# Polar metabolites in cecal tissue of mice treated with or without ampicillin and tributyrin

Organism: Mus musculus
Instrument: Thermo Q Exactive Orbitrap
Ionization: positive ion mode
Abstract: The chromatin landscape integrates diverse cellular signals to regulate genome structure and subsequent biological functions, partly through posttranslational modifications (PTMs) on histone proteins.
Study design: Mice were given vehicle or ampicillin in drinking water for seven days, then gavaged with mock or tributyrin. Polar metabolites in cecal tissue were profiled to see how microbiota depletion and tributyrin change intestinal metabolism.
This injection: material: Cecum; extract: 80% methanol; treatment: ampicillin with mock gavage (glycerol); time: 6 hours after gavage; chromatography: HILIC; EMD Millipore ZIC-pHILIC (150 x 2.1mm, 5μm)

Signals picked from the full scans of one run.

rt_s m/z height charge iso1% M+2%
362 743.436 7.5e4 1 44 -
364 367.012 5.4e4 - - -
364 112.039 5.0e4 - - -
364 519.113 1.2e5 1 25 -
364 761.447 4.5e4 1 51 -
366 314.181 1.9e5 - - -
366 174.022 7.9e4 - - -
366 332.185 5.9e4 - - -
366 725.425 4.5e4 1 46 -
368 176.128 1.6e5 - - -
368 352.152 1.2e5 - - -
368 249.090 4.9e4 - - -
368 481.400 5.4e5 1 36 6
368 600.374 7.4e4 1 28 -
368 530.297 5.0e4 - - -
369 72.974 1.6e5 - - -
369 58.065 1.1e5 - - -
369 256.165 9.7e4 - - -
369 261.121 8.5e4 - - -
369 58.064 5.8e4 - - -
369 176.109 5.3e4 - - -
371 132.102 3.7e5 - - -
371 74.060 1.6e5 - - -
371 151.110 1.4e5 - - -
371 158.098 1.3e5 - - -
371 300.121 1.0e5 - - -
371 128.107 8.9e4 - - -
371 278.223 7.7e4 - - -
371 217.101 5.7e4 - - -
371 193.123 4.9e4 - - -
371 252.109 4.6e4 - - -
372 555.309 6.5e4 - - -
373 210.087 2.1e5 - - -
373 118.122 2.0e5 - - -
373 338.342 1.7e5 - - -
373 72.974 9.7e4 - - -
373 230.248 5.5e4 - - -
373 171.102 4.5e4 - - -
374 614.302 4.7e4 1 35 -
375 240.142 1.8e5 - - -
375 222.080 5.6e4 - - -
377 797.467 4.7e5 1 49 -
377 553.294 1.0e5 1 34 -
377 456.332 8.2e4 1 33 -
379 819.449 7.0e4 1 47 19
381 417.118 6.0e4 - - -
381 556.342 6.1e4 1 35 -
383 203.139 1.5e5 - - -
383 124.076 1.2e5 - - -
383 111.055 1.1e5 - - -
383 153.058 7.4e4 - - -
383 263.139 6.8e4 - - -
383 342.202 5.7e4 - - -
383 623.282 4.6e4 1 42 -
385 277.199 7.7e4 - - -
385 243.134 6.6e4 - - -
385 176.038 6.1e4 - - -
385 279.134 6.0e4 - - -
385 549.321 1.5e5 1 31 -
385 514.283 7.5e4 - - -
387 228.123 5.6e4 - - -
387 104.045 5.3e4 - - -
387 659.404 8.5e4 1 44 -
387 554.326 8.3e4 1 25 -
387 597.287 7.3e4 1 29 -
389 152.071 1.2e5 - - -
389 192.087 4.5e4 - - -
389 591.317 5.4e4 - - -
391 99.055 2.6e5 - - -
391 137.046 2.0e5 - - -
391 532.294 3.8e5 1 30 3
391 548.300 6.3e4 1 23 -
393 81.045 9.1e4 - - -
393 162.112 4.7e4 - - -
393 519.113 1.4e5 1 28 7
396 158.081 8.1e4 - - -
396 261.127 6.3e4 - - -
397 528.310 1.3e5 - - -
397 572.340 7.9e4 1 34 -
397 546.322 7.7e4 - - -
397 478.262 6.0e4 - - -
398 112.062 1.4e5 - - -
398 239.102 9.1e4 - - -
398 154.061 8.4e4 - - -
398 304.212 8.2e4 - - -
398 233.150 7.4e4 - - -
398 286.103 6.8e4 - - -
400 111.044 6.3e4 - - -
400 58.065 5.7e4 - - -
400 213.123 4.7e4 - - -
401 599.394 1.3e5 - - -
404 241.093 1.0e5 - - -
404 85.028 5.4e4 - - -
405 635.415 7.1e4 - - -
405 781.473 5.4e4 1 51 15
406 283.104 3.8e5 1 11 -
406 229.155 2.5e5 1 11 -
406 423.362 1.0e5 - - -
406 229.118 6.1e4 - - -
406 200.128 5.9e4 - - -
406 204.069 5.0e4 - - -
406 441.373 2.5e5 1 33 6
406 761.302 1.7e5 1 43 12
406 557.301 1.1e5 - - -
406 617.405 7.5e4 1 39 -
408 230.102 3.0e5 1 10 -
408 178.159 5.7e4 - - -
408 114.055 4.9e4 - - -
408 379.295 4.7e4 - - -
408 503.118 1.5e5 1 25 6
408 600.397 5.5e4 - - -
410 240.102 2.6e5 - - -
410 186.112 9.6e4 - - -
410 189.131 5.7e4 - - -
410 233.201 5.7e4 - - -
410 278.211 5.4e4 - - -
412 253.128 2.5e5 - - -
414 188.128 6.0e5 - - -
414 270.155 2.8e5 1 13 -
414 213.160 5.1e4 - - -
414 241.105 4.7e4 - - -
416 199.144 2.4e5 - - -
416 70.065 1.0e5 - - -
416 158.154 9.1e4 - - -
416 142.123 8.4e4 - - -
416 210.079 6.3e4 - - -
416 309.087 5.9e4 - - -
416 400.244 4.6e4 - - -
416 153.091 4.5e4 - - -
416 556.298 3.6e5 - - -
416 578.280 1.0e5 1 32 5
416 496.273 8.0e4 - - -
418 172.097 1.1e5 - - -
418 739.297 9.6e4 - - -
420 152.049 5.6e4 - - -
420 115.050 5.0e4 - - -
422 312.130 3.4e5 1 12 -
422 148.043 2.6e5 - - -
422 85.051 8.5e4 - - -
422 244.154 6.7e4 - - -
422 58.065 6.3e4 - - -
422 203.085 4.7e4 - - -
422 190.050 4.6e4 - - -
422 526.258 5.9e4 1 34 -
422 736.456 4.5e4 1 42 -
422 740.300 4.5e4 1 25 -
424 176.038 8.5e4 - - -
424 180.088 5.4e4 - - -
424 771.213 6.6e4 1 44 12
426 144.065 1.7e5 - - -
426 160.097 1.4e5 - - -
426 172.043 1.1e5 - - -
426 149.117 5.1e4 - - -
426 477.176 6.8e4 1 22 -
427 185.044 1.6e5 - - -
427 130.123 8.7e4 - - -
427 251.078 5.6e4 - - -
427 148.060 4.6e4 - - -
428 594.254 6.2e4 - - -
429 176.050 4.7e4 - - -
431 72.974 2.3e5 - - -
431 137.059 1.8e5 - - -
431 72.081 1.5e5 - - -
431 293.104 6.5e4 - - -
431 102.066 5.7e4 - - -
431 69.033 4.9e4 - - -
431 167.154 4.6e4 - - -
433 272.096 2.1e5 2 22 -
433 85.028 1.1e5 - - -
433 57.034 8.5e4 - - -
433 73.028 7.4e4 - - -
433 57.033 6.1e4 - - -
433 203.139 5.7e4 - - -
433 267.962 5.5e4 - - -
434 461.181 4.2e5 1 20 2
434 452.312 7.9e4 1 33 -
434 692.342 6.1e4 - - -
434 506.236 5.4e4 1 23 -
434 548.318 4.7e4 - - -
435 294.100 2.3e5 - - -
435 61.028 6.1e4 - - -
435 84.081 5.8e4 - - -
435 207.159 5.6e4 - - -
435 543.187 2.5e5 1 22 5
435 542.190 6.4e4 - - -
437 100.039 1.8e5 - - -
437 60.081 1.1e5 - - -
437 372.078 8.7e4 - - -
437 180.102 8.3e4 - - -
437 117.066 7.5e4 - - -
437 233.151 5.1e4 - - -
439 112.050 3.3e5 - - -
439 122.043 9.8e4 - - -
439 351.017 9.2e4 - - -
439 220.108 7.4e4 - - -
439 257.149 4.6e4 - - -
439 463.161 5.8e4 1 22 -
441 460.276 8.1e4 1 23 -
443 72.975 3.6e5 - - -
443 381.163 1.7e5 - - -
443 258.108 1.7e5 - - -
443 367.141 1.2e5 - - -
443 157.170 1.2e5 - - -
443 186.076 1.0e5 - - -
443 86.071 7.4e4 - - -
443 222.149 5.9e4 - - -
443 183.149 5.0e4 - - -
443 699.226 7.5e4 1 36 -
445 368.137 4.4e5 1 13 -
445 371.167 2.0e5 - - -
445 110.060 1.1e5 - - -
445 247.108 1.0e5 - - -
445 117.102 9.5e4 - - -
445 114.106 9.2e4 - - -
445 157.097 6.2e4 - - -
445 168.065 5.7e4 - - -
445 127.056 4.7e4 - - -
445 503.118 1.4e5 1 26 -
447 100.075 5.8e5 - - -
447 72.975 3.2e5 - - -
447 136.048 2.8e5 - - -
447 152.022 1.7e5 - - -
447 228.122 1.4e5 - - -
447 180.138 9.8e4 - - -
447 141.066 4.8e4 - - -
448 126.055 8.0e4 - - -
448 210.087 5.4e4 - - -
448 87.100 4.6e4 - - -
449 507.113 6.9e4 1 30 -
450 325.154 3.1e5 1 12 -
450 112.039 1.8e5 - - -
450 352.198 8.9e4 - - -
450 307.143 7.5e4 - - -
450 94.065 6.4e4 - - -
450 58.065 6.0e4 - - -
450 313.176 5.2e4 - - -
450 122.071 4.9e4 - - -
450 200.164 4.7e4 - - -
451 597.287 8.4e4 1 32 11
452 210.114 3.0e5 - - -
452 152.047 2.2e5 - - -
452 143.081 2.0e5 - - -
452 193.088 1.9e5 - - -
452 231.170 1.0e5 - - -
452 155.093 6.4e4 - - -
452 105.110 5.0e4 - - -
452 124.058 4.6e4 - - -
453 632.172 1.0e5 1 34 9
454 257.113 4.5e5 1 10 -
454 276.196 3.5e5 - - -
454 209.118 8.3e4 - - -
454 145.134 7.2e4 - - -
454 154.044 7.1e4 - - -
454 310.147 5.8e4 - - -
454 188.092 5.0e4 - - -
456 105.066 2.9e5 - - -
456 181.053 2.0e5 - - -
456 62.060 8.6e4 - - -
456 83.085 6.0e4 - - -
456 202.107 6.0e4 - - -
456 107.070 5.6e4 - - -
456 104.045 4.7e4 - - -
456 176.050 4.5e4 - - -
458 134.081 4.0e5 1 6 -
458 58.065 7.8e4 - - -
458 140.038 4.8e4 - - -
458 193.133 4.8e4 - - -
458 557.069 1.4e5 1 26 8
460 686.314 2.5e5 1 31 15
460 465.206 1.5e5 1 21 8
460 541.095 1.3e5 1 27 6
460 664.333 6.2e4 1 30 -
460 481.180 6.0e4 1 24 21
460 740.222 4.9e4 1 29 -
462 325.179 5.7e5 1 16 -
462 254.140 8.4e4 - - -
462 237.114 6.3e4 - - -
462 211.144 4.6e4 - - -
462 676.294 2.0e5 1 32 15
462 583.255 4.6e4 1 38 -
464 260.072 3.2e5 1 12 -
464 244.098 2.9e5 1 13 -
464 146.117 2.2e5 - - -
464 184.118 2.0e5 - - -
464 146.980 1.5e5 - - -
464 189.123 1.1e5 - - -
464 392.221 9.5e4 - - -
464 226.180 8.0e4 - - -
464 267.174 5.5e4 - - -
464 191.077 4.7e4 - - -
464 433.204 4.5e4 - - -
464 455.116 1.6e5 1 28 -
464 455.185 6.8e4 1 18 12
464 471.090 5.7e4 1 20 -
466 138.055 2.8e5 1 8 -
466 126.066 2.6e5 - - -
466 169.133 1.8e5 1 11 -
466 185.128 1.7e5 1 12 19
466 150.034 1.2e5 - - -
466 314.092 9.8e4 - - -
466 137.081 9.2e4 - - -
466 148.060 7.0e4 - - -
466 433.134 6.6e4 - - -
466 119.070 6.4e4 - - -
466 256.165 6.1e4 - - -
466 400.244 4.7e4 - - -
466 198.149 4.7e4 - - -
466 342.202 4.6e4 - - -
466 249.127 4.5e4 - - -
466 533.129 2.3e5 1 30 7
466 617.234 1.4e5 1 34 7
468 189.073 5.3e5 1 6 -
468 146.027 2.4e5 - - -
468 143.118 1.6e5 - - -
468 205.047 8.2e4 - - -
468 242.113 7.8e4 - - -
468 278.211 5.3e4 - - -
468 332.185 4.5e4 - - -
470 137.046 1.3e5 - - -
470 271.092 7.2e4 - - -
472 174.149 2.2e5 - - -
472 276.180 1.2e5 - - -
472 163.096 6.5e4 - - -
472 58.065 6.3e4 - - -
472 261.121 4.9e4 - - -
473 226.128 2.8e5 1 9 -
473 247.075 1.5e5 - - -
475 87.044 5.5e4 - - -
477 120.102 1.8e5 - - -
479 231.084 5.6e5 1 8 -
479 139.098 2.4e5 - - -
479 129.102 1.5e5 - - -
479 247.058 1.1e5 - - -
479 158.092 7.4e4 - - -
479 176.128 4.8e4 - - -
481 113.034 1.1e5 - - -
481 254.160 7.4e4 - - -
481 312.165 5.4e4 - - -
483 62.043 5.5e5 - - -
483 62.037 3.6e5 - - -
483 173.128 7.3e4 - - -
483 162.112 6.5e4 - - -
485 102.066 5.5e5 - - -
485 291.049 2.2e5 1 13 -
485 72.975 1.6e5 - - -
485 569.292 1.0e5 1 26 5
487 60.044 3.6e5 - - -
487 275.075 1.5e5 - - -
487 232.040 8.8e4 - - -
487 253.093 7.2e4 - - -
487 85.028 5.5e4 - - -
489 100.075 4.9e5 - - -
489 84.081 2.7e5 - - -
489 139.098 2.5e5 1 11 -
491 215.139 1.1e5 - - -
491 58.065 8.8e4 - - -
493 152.057 4.7e4 - - -
493 695.378 1.8e5 1 38 10
495 226.082 1.9e5 - - -
495 124.039 9.3e4 - - -
495 91.095 4.5e4 - - -
497 105.074 3.2e5 - - -
497 156.138 5.8e4 - - -
497 253.118 5.5e4 - - -
497 332.185 4.9e4 - - -
498 72.976 3.2e5 - - -
498 83.060 3.1e5 - - -
498 156.102 1.8e5 - - -
498 95.060 1.3e5 - - -
498 219.134 1.2e5 - - -
498 181.010 7.2e4 - - -
498 115.086 7.1e4 - - -
498 236.150 6.9e4 - - -
498 231.134 5.8e4 - - -
498 95.085 4.9e4 - - -
500 104.107 6.0e5 - - -
500 146.081 1.8e5 - - -
500 174.112 1.6e5 - - -
500 137.097 8.1e4 - - -
500 218.102 7.4e4 - - -
500 136.993 7.2e4 - - -
500 196.984 7.2e4 - - -
500 180.102 5.2e4 - - -
500 131.118 5.1e4 - - -
501 485.119 7.2e4 1 28 5
502 182.104 2.6e5 - - -
502 307.151 1.9e5 1 21 -
502 311.040 1.9e5 - - -
502 169.061 1.1e5 - - -
502 172.042 7.4e4 - - -
502 124.059 7.1e4 - - -
502 107.070 6.6e4 - - -
502 274.081 4.6e4 - - -
504 105.074 3.4e5 - - -
504 178.072 2.8e5 - - -
504 128.070 2.0e5 - - -
504 58.065 1.3e5 - - -
504 160.025 1.0e5 - - -
504 137.098 9.4e4 - - -
504 55.029 9.0e4 - - -
